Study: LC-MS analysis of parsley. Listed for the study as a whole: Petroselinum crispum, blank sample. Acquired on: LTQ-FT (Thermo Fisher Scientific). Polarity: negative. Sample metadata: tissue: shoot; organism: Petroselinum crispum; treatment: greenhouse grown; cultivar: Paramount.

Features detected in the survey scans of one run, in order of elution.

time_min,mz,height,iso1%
59.35,779.182,6.1e4,44
59.35,735.198,3.5e4,-
59.35,831.234,2.0e4,-
59.35,863.251,1.4e4,-
59.35,982.334,1.1e4,-
59.43,1087.306,5.2e4,-
59.43,1089.306,1.3e4,-
59.52,333.192,3.5e4,-
59.52,755.383,3.0e4,-
59.52,843.269,1.6e4,-
59.52,738.245,1.1e4,-
59.52,813.258,1.0e4,-
59.61,599.270,1.9e4,-
59.61,555.281,1.5e4,-
59.61,643.279,1.3e4,-
59.61,782.239,1.3e4,52
59.71,1300.286,8.2e4,-
59.71,679.151,6.8e4,35
59.71,763.208,5.7e4,40
59.71,635.161,3.5e4,-
59.71,1207.273,3.0e4,76
59.71,719.219,1.5e4,-
59.71,577.285,1.1e4,-
59.79,563.140,2.4e4,-
59.79,767.183,1.6e4,-
59.86,1174.309,9.8e4,41
59.86,937.312,3.8e4,48
59.86,799.244,3.2e4,45
59.86,646.280,3.2e4,37
59.86,845.251,2.2e4,-
59.94,1088.308,3.1e4,-
59.94,349.093,2.6e4,-
59.94,367.103,2.2e4,-
59.94,163.040,1.9e4,-
59.94,469.151,1.9e4,29
59.94,611.052,1.3e4,-
59.94,579.110,9.3e3,-
60.03,667.166,2.5e4,-
60.03,859.260,1.3e4,-
60.03,977.364,1.2e4,-
